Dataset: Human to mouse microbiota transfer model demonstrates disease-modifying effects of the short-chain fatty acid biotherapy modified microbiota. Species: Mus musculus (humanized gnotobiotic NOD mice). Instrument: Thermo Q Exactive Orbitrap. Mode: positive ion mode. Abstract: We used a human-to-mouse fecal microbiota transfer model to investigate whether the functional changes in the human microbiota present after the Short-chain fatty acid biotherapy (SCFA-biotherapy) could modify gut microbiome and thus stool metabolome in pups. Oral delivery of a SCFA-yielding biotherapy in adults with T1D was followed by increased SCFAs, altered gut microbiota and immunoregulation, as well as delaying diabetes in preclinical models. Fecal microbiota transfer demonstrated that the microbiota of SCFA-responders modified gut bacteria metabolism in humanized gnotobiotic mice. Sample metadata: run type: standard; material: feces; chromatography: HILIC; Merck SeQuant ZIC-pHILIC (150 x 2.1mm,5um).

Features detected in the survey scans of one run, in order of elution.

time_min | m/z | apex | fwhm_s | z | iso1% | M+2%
4.70 | 167.0707 | 9.7e4 | 15 | - | - | -
4.70 | 480.1574 | 9.6e4 | 7 | - | - | -
4.72 | 184.9206 | 2.2e5 | 40 | - | - | -
4.72 | 252.9287 | 1.9e5 | 42 | - | - | -
4.72 | 127.0868 | 1.6e5 | 23 | - | - | -
4.72 | 456.3530 | 1.2e5 | 7 | - | - | -
4.72 | 416.1961 | 1.2e5 | 10 | - | - | -
4.72 | 106.9716 | 1.2e5 | 11 | - | - | -
4.72 | 89.0593 | 1.1e5 | 7 | - | - | -
4.72 | 104.0578 | 1.1e5 | 9 | - | - | -
4.73 | 376.2235 | 2.0e5 | 13 | - | - | -
4.73 | 138.1328 | 1.7e5 | 13 | - | - | -
4.73 | 100.1121 | 1.4e5 | 11 | - | - | -
4.73 | 268.1909 | 1.3e5 | 12 | - | - | -
4.75 | 214.1442 | 5.9e5 | 13 | - | - | -
4.75 | 138.0715 | 3.1e5 | 8 | - | - | -
4.75 | 123.0684 | 1.6e5 | 6 | - | - | -
4.75 | 338.1504 | 1.2e5 | 10 | - | - | -
4.75 | 198.1130 | 1.2e5 | 12 | - | - | -
4.75 | 138.0556 | 1.0e5 | 12 | - | - | -
4.75 | 215.1756 | 9.1e4 | 7 | - | - | -
4.76 | 165.0662 | 1.5e5 | 26 | - | - | -
4.76 | 174.1493 | 1.2e5 | 11 | - | - | -
4.76 | 262.1443 | 1.1e5 | 23 | - | - | -
4.78 | 380.8756 | 1.5e5 | 23 | - | - | -
4.78 | 520.3018 | 1.4e5 | 29 | - | - | -
4.78 | 227.2128 | 1.1e5 | 7 | - | - | -
4.78 | 112.0758 | 9.7e4 | 7 | - | - | -
4.80 | 158.0815 | 1.6e5 | 34 | - | - | -
4.80 | 293.0924 | 1.5e5 | 17 | - | - | -
4.80 | 405.1999 | 1.3e5 | 38 | - | - | -
4.80 | 350.1826 | 1.2e5 | 9 | - | - | -
4.80 | 115.0392 | 1.2e5 | 6 | - | - | -
4.80 | 220.1548 | 9.7e4 | 8 | - | - | -
4.81 | 102.0914 | 5.6e5 | 22 | - | - | -
4.81 | 230.1394 | 1.3e5 | 6 | - | - | -
4.83 | 326.1980 | 1.9e5 | 15 | - | - | -
4.83 | 128.9585 | 1.1e5 | 8 | - | - | -
4.84 | 311.1032 | 1.8e5 | 20 | - | - | -
4.86 | 130.9668 | 1.8e5 | 34 | - | - | -
4.86 | 301.2213 | 1.4e5 | 11 | - | - | -
4.87 | 357.1083 | 1.6e5 | 13 | - | - | -
4.87 | 214.1002 | 1.2e5 | 32 | - | - | -
4.89 | 340.2164 | 2.8e5 | 38 | - | - | -
4.89 | 316.1755 | 2.8e5 | 17 | - | - | -
4.89 | 472.3767 | 2.0e5 | 27 | - | - | -
4.89 | 128.9489 | 1.9e5 | 12 | - | - | -
4.89 | 234.2070 | 1.6e5 | 12 | - | - | -
4.89 | 150.0553 | 1.6e5 | 32 | - | - | -
4.89 | 679.5726 | 1.4e5 | 19 | - | - | -
4.90 | 218.1392 | 6.4e5 | 14 | - | - | -
4.90 | 331.2544 | 5.8e5 | 33 | 2 | 60 | -
4.90 | 173.0812 | 4.6e5 | 20 | - | - | -
4.90 | 313.1762 | 3.3e5 | 13 | - | - | -
4.90 | 157.1228 | 2.4e5 | 52 | - | - | -
4.90 | 304.1447 | 1.9e5 | 18 | - | - | -
4.90 | 105.0658 | 1.8e5 | 9 | - | - | -
4.92 | 235.0555 | 4.1e5 | 9 | - | - | -
4.92 | 358.0257 | 3.1e5 | 10 | - | - | -
4.92 | 229.0863 | 2.8e5 | 23 | - | - | -
4.94 | 138.0771 | 3.4e5 | 26 | - | - | -
4.94 | 101.0234 | 3.3e5 | 8 | - | - | -
4.94 | 274.0431 | 2.3e5 | 7 | - | - | -
4.95 | 292.0534 | 6.8e5 | 11 | - | - | -
4.95 | 91.0755 | 5.9e5 | 9 | - | - | -
4.95 | 415.1869 | 3.4e5 | 8 | - | - | -
4.95 | 229.0474 | 3.2e5 | 7 | - | - | -
4.95 | 353.2437 | 3.1e5 | 10 | - | - | -
4.95 | 222.1493 | 2.5e5 | 11 | - | - | -
4.95 | 179.1284 | 2.4e5 | 18 | - | - | -
4.95 | 178.0581 | 2.0e5 | 10 | - | - | -
4.95 | 679.4519 | 1.9e5 | 12 | - | - | -
4.95 | 170.1542 | 1.7e5 | 7 | - | - | -
4.97 | 138.1021 | 6.7e5 | 24 | - | - | -
4.97 | 277.2299 | 5.8e5 | 24 | - | - | -
4.97 | 88.0758 | 5.1e5 | 48 | - | - | -
4.97 | 116.0708 | 2.1e5 | 54 | - | - | -
4.98 | 208.1709 | 3.5e5 | 7 | - | - | -
4.98 | 340.8826 | 3.0e5 | 6 | - | - | -
5.00 | 195.0660 | 5.3e5 | 10 | - | - | -
5.00 | 93.0700 | 4.4e5 | 39 | - | - | -
5.00 | 177.0552 | 4.0e5 | 10 | - | - | -
5.00 | 321.1304 | 2.7e5 | 10 | - | - | -
5.00 | 196.0800 | 2.6e5 | 8 | - | - | -
5.00 | 136.0219 | 2.5e5 | 39 | - | - | -
5.00 | 221.1288 | 2.4e5 | 14 | - | - | -
5.00 | 269.1286 | 2.2e5 | 7 | - | - | -
5.00 | 431.2909 | 2.0e5 | 17 | - | - | -
5.00 | 149.0964 | 2.0e5 | 9 | - | - | -
5.00 | 165.0661 | 1.8e5 | 7 | - | - | -
5.00 | 186.1243 | 1.6e5 | 9 | - | - | -
5.01 | 413.2890 | 6.6e5 | 7 | 2 | 60 | -
5.01 | 246.0873 | 2.4e5 | 4 | - | - | -
5.03 | 151.0970 | 6.4e5 | 7 | - | - | -
5.03 | 171.1020 | 6.0e5 | 13 | - | - | -
5.03 | 299.1489 | 5.8e5 | 11 | - | - | -
5.03 | 217.1185 | 5.0e5 | 6 | - | - | -
5.03 | 165.0765 | 4.2e5 | 8 | - | - | -
5.03 | 193.0963 | 4.0e5 | 29 | - | - | -
5.03 | 201.1127 | 3.9e5 | 15 | - | - | -
5.03 | 202.1084 | 3.8e5 | 15 | - | - | -
5.03 | 461.1929 | 3.7e5 | 17 | - | - | -
5.03 | 144.1021 | 3.5e5 | 12 | - | - | -
5.03 | 199.0970 | 3.3e5 | 7 | - | - | -
5.03 | 127.0868 | 3.3e5 | 24 | - | - | -
5.03 | 232.1908 | 3.2e5 | 8 | - | - | -
5.03 | 128.1072 | 3.1e5 | 12 | - | - | -
5.03 | 246.1340 | 3.0e5 | 13 | - | - | -
5.03 | 89.0597 | 3.0e5 | 18 | - | - | -
5.03 | 497.3384 | 2.7e5 | 43 | - | - | -
5.03 | 167.0825 | 2.2e5 | 5 | - | - | -
5.03 | 132.0447 | 2.2e5 | 14 | - | - | -
5.04 | 232.0584 | 6.5e5 | 7 | - | - | -
5.04 | 252.1447 | 5.5e5 | 6 | - | - | -
5.04 | 92.0575 | 5.5e5 | 10 | - | - | -
5.04 | 125.0963 | 5.4e5 | 7 | - | - | -
5.04 | 156.1023 | 5.3e5 | 19 | - | - | -
5.04 | 95.0856 | 5.0e5 | 5 | - | - | -
5.04 | 177.1029 | 4.9e5 | 8 | - | - | -
5.04 | 202.1443 | 4.6e5 | 6 | - | - | -
5.04 | 235.1182 | 4.2e5 | 9 | - | - | -
5.04 | 127.0756 | 4.2e5 | 4 | - | - | -
5.04 | 142.0866 | 3.8e5 | 36 | - | - | -
5.04 | 228.1237 | 3.8e5 | 10 | - | - | -
5.04 | 295.0747 | 3.7e5 | 7 | - | - | -
5.04 | 340.2164 | 3.7e5 | 13 | - | - | -
5.04 | 113.0962 | 3.7e5 | 7 | - | - | -
5.04 | 231.9966 | 3.7e5 | 13 | - | - | -
5.04 | 436.2336 | 3.6e5 | 10 | - | - | -
5.04 | 358.2075 | 3.5e5 | 4 | - | - | -
5.04 | 312.2020 | 3.2e5 | 6 | - | - | -
5.04 | 181.0859 | 3.1e5 | 5 | - | - | -
5.04 | 401.1710 | 3.1e5 | 4 | - | - | -
5.04 | 402.2123 | 2.9e5 | 5 | - | - | -
5.04 | 185.0813 | 2.8e5 | 4 | - | - | -
5.04 | 285.1334 | 2.7e5 | 4 | - | - | -
5.04 | 142.0978 | 2.6e5 | 46 | - | - | -
5.04 | 241.0500 | 2.5e5 | 11 | - | - | -
5.04 | 142.1172 | 2.5e5 | 12 | - | - | -
5.04 | 154.0866 | 2.4e5 | 35 | - | - | -
5.04 | 135.0807 | 2.4e5 | 6 | - | - | -
5.04 | 200.1652 | 2.1e5 | 5 | - | - | -
5.04 | 199.1334 | 2.0e5 | 6 | - | - | -
5.04 | 222.0764 | 2.0e5 | 10 | - | - | -
5.04 | 89.0710 | 1.8e5 | 61 | - | - | -
5.06 | 238.1656 | 6.6e5 | 10 | - | - | -
5.06 | 180.1024 | 6.3e5 | 18 | - | - | -
5.06 | 177.1125 | 5.9e5 | 7 | - | - | -
5.06 | 152.1284 | 5.8e5 | 19 | - | - | -
5.06 | 135.1018 | 5.3e5 | 18 | - | - | -
5.06 | 130.0865 | 4.7e5 | 6 | - | - | -
5.06 | 453.1664 | 4.6e5 | 11 | - | - | -
5.06 | 123.0806 | 4.6e5 | 7 | - | - | -
5.06 | 616.4290 | 4.5e5 | 4 | - | - | -
5.06 | 160.1336 | 4.5e5 | 8 | - | - | -
5.06 | 112.0758 | 3.8e5 | 8 | - | - | -
5.06 | 209.1650 | 2.9e5 | 13 | - | - | -
5.06 | 139.0895 | 2.8e5 | 7 | - | - | -
5.06 | 183.0770 | 2.3e5 | 6 | - | - | -
5.07 | 174.1130 | 6.1e5 | 9 | - | - | -
5.07 | 186.1130 | 5.9e5 | 10 | - | - | -
5.07 | 315.1345 | 4.3e5 | 12 | - | - | -
5.07 | 338.0643 | 2.7e5 | 6 | - | - | -
5.07 | 340.2376 | 2.6e5 | 4 | - | - | -
5.07 | 118.0613 | 2.3e5 | 11 | - | - | -
5.07 | 92.0427 | 1.9e5 | 18 | - | - | -
5.09 | 91.0511 | 6.1e5 | 22 | - | - | -
5.11 | 364.2598 | 3.0e5 | 21 | - | - | -
5.12 | 176.0632 | 2.8e5 | 9 | - | - | -
5.12 | 384.0028 | 2.4e5 | 15 | - | - | -
5.12 | 100.1119 | 2.0e5 | 22 | - | - | -
5.12 | 158.0817 | 1.8e5 | 12 | - | - | -
5.14 | 333.1716 | 5.9e5 | 21 | - | - | -
5.14 | 217.0668 | 4.9e5 | 15 | - | - | -
5.14 | 146.0659 | 2.8e5 | 7 | - | - | -
5.15 | 148.0335 | 2.8e5 | 6 | - | - | -
5.15 | 123.0685 | 2.8e5 | 19 | - | - | -
5.15 | 144.0658 | 1.6e5 | 12 | - | - | -
5.17 | 235.1076 | 4.8e5 | 23 | - | - | -
5.17 | 453.1015 | 2.6e5 | 7 | - | - | -
5.17 | 90.0463 | 2.0e5 | 19 | - | - | -
5.18 | 138.1060 | 5.2e5 | 25 | - | - | -
5.18 | 119.0492 | 4.3e5 | 18 | - | - | -
5.18 | 200.0822 | 4.2e5 | 18 | - | - | -
5.18 | 134.0638 | 3.7e5 | 11 | - | - | -
5.18 | 149.1173 | 2.0e5 | 13 | - | - | -
5.20 | 260.0275 | 5.3e5 | 17 | - | - | -
5.20 | 307.1090 | 4.0e5 | 15 | - | - | -
5.20 | 149.0832 | 3.9e5 | 14 | - | - | -
5.20 | 128.9488 | 2.6e5 | 13 | - | - | -
5.20 | 186.1240 | 2.2e5 | 23 | - | - | -
5.21 | 194.0151 | 6.9e5 | 19 | - | - | -
5.21 | 344.0099 | 4.1e5 | 22 | - | - | -
5.21 | 144.1386 | 3.0e5 | 21 | - | - | -
5.21 | 142.1174 | 2.2e5 | 14 | - | - | -
5.23 | 227.1877 | 3.0e5 | 6 | - | - | -
5.23 | 205.0615 | 2.8e5 | 20 | - | - | -
5.23 | 172.1167 | 2.8e5 | 53 | - | - | -
5.23 | 101.0791 | 1.7e5 | 6 | - | - | -
5.24 | 278.0379 | 6.0e5 | 18 | - | - | -
